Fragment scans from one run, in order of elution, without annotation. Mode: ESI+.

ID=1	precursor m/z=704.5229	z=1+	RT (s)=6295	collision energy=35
           MZ    norm. int.
===========================
     315.1399            17
     373.2362            13
     375.3723            10
     391.1689            10
     432.1560            12
     446.2112            10
     459.2702            11
     463.5247            29
     499.5311             8
     529.6939            11
     547.4361            25
     570.9783            12
     571.6572             8
     586.8891            15
     600.9063            22
     603.6046             9
     618.9734            10
     629.2502            14
     633.4922            20
     643.8895            13
     644.8196            31
     645.9568            23
     668.7416            13
     674.4710            18
     684.0353            26
     686.5164           100
     694.9584            18
     700.2736            13
$$$$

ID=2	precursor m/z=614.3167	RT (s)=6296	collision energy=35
           MZ    norm. int.
===========================
     283.1809             8
     293.2994            12
     347.2450            11
     351.3066             9
     367.3561             9
     409.3140             9
     411.4810             9
     425.1365            11
     441.3618             8
     443.4354             8
     453.3488             9
     479.4494            14
     485.5253             9
     488.5009             8
     509.5465             9
     539.4468            21
     553.4620            19
     554.6027            17
     555.5450            29
     557.3984            10
     567.7195            32
     569.6187            15
     577.6630            15
     581.4371             9
     585.8576            10
     595.5920           100
     596.6103            60
     597.7023            11
$$$$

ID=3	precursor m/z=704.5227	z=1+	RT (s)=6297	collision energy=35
           MZ    norm. int.
===========================
     243.0559            29
     375.0721            20
     394.2764            30
     423.1750            19
     460.4514            35
     477.0967            12
     513.4977            21
     530.3823            15
     537.6509            14
     565.5118            12
     571.9050            17
     573.5244            13
     578.3540            12
     592.7276            17
     601.8699            14
     603.6750            13
     615.6613            18
     618.0828            24
     629.6009            28
     640.8217            14
     643.8497            32
     645.6205            51
     646.8847            74
     647.8151            19
     672.5114            35
     676.9831            23
     685.6301            78
     686.7310           100
$$$$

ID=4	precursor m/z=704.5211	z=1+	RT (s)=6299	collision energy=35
           MZ    norm. int.
===========================
     405.2448            18
     425.3841            20
     452.7938            19
     453.4916            14
     463.4196            42
     485.5287            17
     492.5565            16
     531.6258            36
     571.8132            16
     585.3856            18
     601.1913            15
     603.9028            39
     605.4056            56
     615.8364            52
     617.8051            15
     629.2123            18
     629.9522            18
     631.4511            19
     643.6710            40
     645.6574            59
     646.8091            58
     657.7877            25
     659.6182            28
     674.3669            17
     676.6932            34
     685.3712            40
     686.7227           100
     687.7225            38
$$$$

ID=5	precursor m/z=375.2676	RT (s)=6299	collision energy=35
           MZ    norm. int.
===========================
     117.0092            16
     131.0976            17
     143.0694            17
     157.1086            21
     158.9532            14
     167.1764            13
     171.0044            25
     181.1487            13
     185.1447            30
     187.1295            35
     195.1960            40
     196.9886            21
     213.1565           100
     215.2521            14
     221.1033            13
     235.2288            17
     245.2370            16
     249.1360            22
     263.1078            27
     277.2630            20
     290.2539            34
     291.3259            68
     293.3566            14
     305.3141            29
     317.2522            18
     319.3278            23
     347.3533            30
     356.7777            19
$$$$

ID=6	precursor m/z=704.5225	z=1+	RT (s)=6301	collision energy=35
           MZ    norm. int.
===========================
     295.2086            26
     448.8395            20
     459.2220            31
     461.4407            17
     477.4598            24
     501.4861            21
     517.4125            17
     530.7349            23
     531.7485            22
     572.7881            36
     590.9786            17
     598.7541            18
     600.6642            28
     606.3113            40
     609.6863            20
     626.7640            18
     641.8203            34
     642.5145            42
     644.9649            40
     645.9568           100
     647.6567            49
     659.6230            17
     667.5286            19
     668.7590            16
     670.4800            20
     685.6462            52
     686.7978            97
     687.4417            85
$$$$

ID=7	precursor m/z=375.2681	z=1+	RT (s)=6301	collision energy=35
           MZ    norm. int.
===========================
     129.0888            19
     131.1012            25
     143.0833            34
     169.0893            25
     171.0968            33
     185.1702            34
     186.9944            28
     195.0259            32
     213.1920           100
     221.0129            25
     225.2845            18
     227.0919            19
     235.1996            24
     239.2613            17
     263.2504            26
     265.1675            19
     273.0541            24
     277.1246            27
     290.1995            51
     291.3183            99
     295.2204            25
     304.2864            18
     305.3129            43
     319.3040            47
     320.3707            19
     331.3748            19
     347.3086            47
     357.3816            60
$$$$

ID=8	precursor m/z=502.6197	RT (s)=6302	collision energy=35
           MZ    norm. int.
===========================
     181.0389            21
     251.2246            41
     299.0216            79
     322.0902            99
     388.4240            32
     410.3486            32
     420.3538            52
     426.3294            24
     456.7657            48
     458.8914            12
     484.5693           100
     487.4125            21
$$$$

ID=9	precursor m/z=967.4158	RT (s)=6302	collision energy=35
           MZ    norm. int.
===========================
     715.4761            39
     718.0291            23
     728.1744            37
     847.7162           100
     931.8163            35
     948.9316            23
$$$$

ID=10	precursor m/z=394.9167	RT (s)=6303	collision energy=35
           MZ    norm. int.
===========================
     133.0340            17
     182.7822            29
     204.1138            28
     211.8815            12
     265.0406            35
     271.0705            16
     275.1807            54
     295.0983            13
     296.2318            10
     297.3323            11
     307.3802            31
     334.3828            31
     335.3239            25
     353.1630            14
     364.2594             5
     367.4352            97
     376.4614           100
     377.3687            54
$$$$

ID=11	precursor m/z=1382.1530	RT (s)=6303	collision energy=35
           MZ    norm. int.
===========================
    1365.9545           100
$$$$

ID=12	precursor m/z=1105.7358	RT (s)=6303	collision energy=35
           MZ    norm. int.
===========================
     762.3879           100
    1086.8333            73
    1087.9403            23
$$$$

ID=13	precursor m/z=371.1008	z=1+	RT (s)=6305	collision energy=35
           MZ    norm. int.
===========================
     355.1053           100
$$$$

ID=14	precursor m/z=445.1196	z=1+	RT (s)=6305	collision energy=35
           MZ    norm. int.
===========================
     341.1634            14
     429.0605           100
$$$$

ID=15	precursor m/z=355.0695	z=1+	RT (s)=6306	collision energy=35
           MZ    norm. int.
===========================
     267.0173           100
     284.9304            20
     313.2461            37
     314.2919             8
     331.0688            22
     332.1940             5
     339.2059             4
$$$$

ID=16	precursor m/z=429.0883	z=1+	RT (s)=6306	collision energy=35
           MZ    norm. int.
===========================
     341.0624           100
     358.7917            13
$$$$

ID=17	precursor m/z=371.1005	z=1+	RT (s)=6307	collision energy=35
           MZ    norm. int.
===========================
     355.0698           100
$$$$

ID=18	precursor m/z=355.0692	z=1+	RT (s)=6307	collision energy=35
           MZ    norm. int.
===========================
     267.0600           100
     285.0274            19
     313.2249            30
     314.2971             6
     331.0800            18
     339.0845             4
$$$$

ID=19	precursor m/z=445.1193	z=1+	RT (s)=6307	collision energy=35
           MZ    norm. int.
===========================
     341.0806            17
     429.0842           100
$$$$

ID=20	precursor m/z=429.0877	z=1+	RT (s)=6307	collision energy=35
           MZ    norm. int.
===========================
     341.0378           100
     358.7516            14
$$$$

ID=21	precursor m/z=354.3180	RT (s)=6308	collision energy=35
           MZ    norm. int.
===========================
     267.0356           100
     285.0073            19
     295.2837             6
     313.2140            87
     331.0956            47
$$$$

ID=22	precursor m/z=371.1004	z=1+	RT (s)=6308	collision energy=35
           MZ    norm. int.
===========================
     355.1003           100
$$$$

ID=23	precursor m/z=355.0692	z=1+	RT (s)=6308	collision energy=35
           MZ    norm. int.
===========================
     267.0366           100
     284.9799            19
     313.2411            16
     314.2151             4
     331.0643            12
     339.0764             4
$$$$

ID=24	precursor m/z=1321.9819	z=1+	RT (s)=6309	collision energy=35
           MZ    norm. int.
===========================
     766.0962             5
     866.1377             5
     878.1650            21
     978.1368            32
     990.1761            37
    1078.0667            23
    1090.1338            70
    1190.1758           100
    1191.1283             5
$$$$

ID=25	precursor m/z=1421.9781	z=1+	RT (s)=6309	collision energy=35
           MZ    norm. int.
===========================
     866.1639             9
     878.1278             8
     966.0570             7
     978.1827            32
    1078.1583            32
    1090.1295            52
    1178.1997            17
    1190.1414            90
    1290.1006           100
    1291.2404             6
$$$$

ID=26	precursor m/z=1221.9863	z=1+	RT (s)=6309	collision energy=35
           MZ    norm. int.
===========================
     766.0686             6
     778.1401             7
     878.1016            18
     890.1749            16
     978.0909            23
     979.1913             5
     990.1501            45
    1090.1548           100
    1091.1931             6
$$$$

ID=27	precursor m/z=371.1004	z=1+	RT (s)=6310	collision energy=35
           MZ    norm. int.
===========================
     355.0872           100
$$$$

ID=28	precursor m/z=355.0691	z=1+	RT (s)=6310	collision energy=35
           MZ    norm. int.
===========================
     266.9911           100
     284.9763            17
     313.3579            26
     314.2953             6
     331.0394            15
     332.1354             5
     339.1827             6
$$$$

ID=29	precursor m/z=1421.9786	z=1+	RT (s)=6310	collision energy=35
           MZ    norm. int.
===========================
     866.1114             8
     878.1245             9
     966.1023             6
     978.1000            31
     979.2651             4
    1078.1433            35
    1079.1509             6
    1090.1189            58
    1178.1158            20
    1190.1592            94
    1191.2516             5
    1290.1168           100
    1291.1216             7
$$$$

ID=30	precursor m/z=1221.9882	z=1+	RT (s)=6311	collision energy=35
           MZ    norm. int.
===========================
     778.1286            10
     866.1459             5
     878.1102            23
     879.1512             4
     890.1243            19
     978.1123            29
     990.1541            55
    1070.1711             4
    1090.1470           100
    1091.1841             7
$$$$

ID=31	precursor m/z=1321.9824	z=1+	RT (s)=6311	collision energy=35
           MZ    norm. int.
===========================
     766.1854             6
     866.0934             7
     878.1598            18
     978.1207            25
     979.1660             5
     990.1620            32
    1078.0897            21
    1090.1177            67
    1091.0820             5
    1190.1212           100
    1191.1941             7
$$$$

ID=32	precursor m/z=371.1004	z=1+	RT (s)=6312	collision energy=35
           MZ    norm. int.
===========================
     329.7860             7
     355.0739           100
$$$$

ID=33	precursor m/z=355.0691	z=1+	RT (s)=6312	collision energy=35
           MZ    norm. int.
===========================
     267.0524           100
     285.0662            18
     313.2520            35
     314.1676            10
     331.0925            21
     332.1714             5
     339.0939             7
$$$$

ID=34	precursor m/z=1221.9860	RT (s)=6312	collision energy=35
           MZ    norm. int.
===========================
     766.1112             4
     778.0900             7
     878.1044            24
     890.1359            14
     978.0875            24
     990.1140            49
    1090.1309           100
    1091.1616             6
$$$$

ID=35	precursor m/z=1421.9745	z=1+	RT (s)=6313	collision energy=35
           MZ    norm. int.
===========================
     866.1538             9
     878.1027             7
     966.1932             7
     978.0978            27
    1078.0820            31
    1079.1323             5
    1090.0944            50
    1178.1053            14
    1190.1421            82
    1290.1532           100
$$$$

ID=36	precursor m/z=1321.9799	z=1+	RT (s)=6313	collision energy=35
           MZ    norm. int.
===========================
     766.0908             5
     866.0979             6
     878.0834            16
     978.1556            27
     990.1156            31
    1078.1035            26
    1079.1483             5
    1090.1377            65
    1190.1398           100
    1191.1915             6
$$$$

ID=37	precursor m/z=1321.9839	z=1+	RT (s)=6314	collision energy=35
           MZ    norm. int.
===========================
     766.0696             7
     866.1213             8
     878.1416            17
     978.1750            29
     990.1741            32
    1078.1459            17
    1079.0498             5
    1090.1221            69
    1190.1293           100
    1191.1187             5
$$$$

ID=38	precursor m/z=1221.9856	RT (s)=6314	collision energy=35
           MZ    norm. int.
===========================
     778.1620             9
     878.0753            27
     890.2266            15
     978.1438            28
     979.1400             4
     990.1927            50
    1090.1234           100
    1091.1489             8
$$$$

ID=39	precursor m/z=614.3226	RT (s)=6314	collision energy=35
           MZ    norm. int.
===========================
     523.0475            13
     524.1952            11
     527.1425            21
     539.7964            29
     554.9129            11
     567.6711            21
     569.0367            22
     569.9849            43
     572.7403            78
     573.7233            39
     577.6533            32
     578.4389            17
     583.0482            13
     584.0464            20
     585.0426            12
     590.0028            17
     591.7001            18
     592.3591            36
     593.1292            39
     595.6992            71
     596.5015           100
     597.3574            17
     598.8211           100
     599.8593            63
     601.8950            18
     603.1790            24
     604.6699            43
     606.2499            16
$$$$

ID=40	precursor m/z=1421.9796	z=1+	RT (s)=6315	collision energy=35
           MZ    norm. int.
===========================
     766.1836             5
     866.1958             7
     878.1587             8
     958.1318             4
     966.0857             6
     978.1573            35
     979.1359             5
    1078.1365            32
    1079.1494             5
    1090.1709            54
    1178.2059            19
    1190.1841            96
    1290.1445           100
$$$$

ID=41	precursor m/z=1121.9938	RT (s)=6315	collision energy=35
           MZ    norm. int.
===========================
     778.1939             8
     790.2346             5
     878.1649            21
     879.2706             6
     890.1769            28
     990.0610           100
     991.1553            12
$$$$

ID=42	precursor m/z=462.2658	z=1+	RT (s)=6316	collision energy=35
           MZ    norm. int.
===========================
     193.0492            11
     207.0035             9
     209.1241             7
     227.1736             5
     319.2938            25
     337.3102           100
     418.8989             7
     420.2956             5
     420.9357            10
     443.7283             9
$$$$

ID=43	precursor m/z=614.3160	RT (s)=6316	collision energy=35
           MZ    norm. int.
===========================
     524.0394            11
     525.8871            20
     530.5447            17
     550.0936            16
     555.2601            12
     562.2590            21
     565.8557            14
     567.6047            20
     569.8133            25
     570.9459            28
     572.0930            23
     572.8670            25
     573.7315            24
     584.2468            14
     586.0429            13
     590.2469            13
     592.2595            20
     593.2843            35
     594.0716            21
     595.6421            73
     596.4654           100
     597.2796            34
     598.8239            82
     599.6970            34
     601.8999            21
     602.5872            34
     605.0151            39
     605.9288            28
$$$$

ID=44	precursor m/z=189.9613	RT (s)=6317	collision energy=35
           MZ    norm. int.
===========================
     171.9149           100
$$$$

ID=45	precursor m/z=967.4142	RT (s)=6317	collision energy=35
           MZ    norm. int.
===========================
     582.9470            24
     693.6165            15
     719.7635            15
     800.8508            16
     816.7933            21
     830.7258            18
     832.9857            22
     863.6009            21
     876.6078            25
     877.4656            30
     878.2649            35
     880.5990            40
     894.1555            41
     907.4840            34
     920.8705            39
     922.9496            60
     928.2123            67
     934.3018            68
     934.9938            24
     936.7676            22
     937.7730            20
     943.3708            19
     944.7945            59
     946.1384            29
     948.6030            26
     951.7236           100
     952.8423            82
     961.9986            31
$$$$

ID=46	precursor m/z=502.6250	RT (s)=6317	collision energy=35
           MZ    norm. int.
===========================
     413.8816             6
     427.9206             6
     431.0096             5
     442.0457             6
     443.7333             5
     456.3922             7
     458.0388            12
     458.9673            10
     460.2747            13
     461.0246            15
     461.8149            23
     466.3257            10
     470.8250            10
     471.7820             4
     474.4409             6
     475.3120             6
     478.5424             5
     479.7283            10
     482.2579            10
     483.7785            15
     484.3909           100
     485.4229            31
     486.3481            17
     487.2405            70
     488.1846            19
     490.5340            11
     493.2970            10
     494.0457             5
$$$$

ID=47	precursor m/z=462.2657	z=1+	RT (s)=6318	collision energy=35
           MZ    norm. int.
===========================
     193.0417             8
     207.0932             6
     208.0408             4
     209.0571             4
     227.1996             5
     309.3378             5
     319.3584            30
     337.3748           100
     388.9360             5
     418.9070             5
     420.8772            11
     443.6793             6
$$$$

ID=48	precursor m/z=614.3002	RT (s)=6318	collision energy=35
           MZ    norm. int.
===========================
     431.9681            12
     498.3022            14
     523.7419            11
     525.9147            11
     541.7769            20
     553.7236            16
     554.8129            21
     557.0208            10
     568.1796            17
     570.0899            20
     570.9970            16
     572.8106            36
     577.8917            10
     583.8507            14
     585.0521            20
     586.0136            14
     589.1458            15
     590.5967            35
     593.3235            25
     595.7387           100
     596.6751            19
     597.3163            24
     598.6600            53
     599.8304            46
     601.3695            12
     604.8284            18
     606.0549            23
     606.9708            12
$$$$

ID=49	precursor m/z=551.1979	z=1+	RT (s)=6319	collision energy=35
           MZ    norm. int.
===========================
     355.1023             9
     359.2073             5
     500.2243             5
     505.3163            11
     506.9977             6
     507.9861             5
     509.1799            17
     509.7925            13
     514.3592             4
     515.3714            28
     518.2491             8
     521.1905             8
     523.3207             9
     532.5072            11
     533.2869           100
     534.1609             4
     535.6232            13
     536.3590            35
     541.8209             4
$$$$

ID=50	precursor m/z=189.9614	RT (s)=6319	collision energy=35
           MZ    norm. int.
===========================
     171.9532           100
$$$$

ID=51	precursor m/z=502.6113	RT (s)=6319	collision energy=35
           MZ    norm. int.
===========================
     415.1540             6
     442.0551             8
     458.1513            12
     459.0911             8
     459.9119             9
     460.8840            13
     461.8102             9
     466.3020            10
     474.4170             6
     479.0067             5
     479.9909             5
     482.0021             9
     484.2628           100
     485.3039            26
     486.3364            18
     487.1998            63
     488.0464            23
     488.8792             5
     491.0867             6
     493.1370            10
     495.7255             5
$$$$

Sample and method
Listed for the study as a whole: Petroselinum crispum, blank sample
MS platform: LTQ-FT (Thermo Fisher Scientific)
Sample: tissue: root; cultivar: Paramount; treatment: cultivation shelf grown
Data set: LC-MS analysis of parsley
Accession: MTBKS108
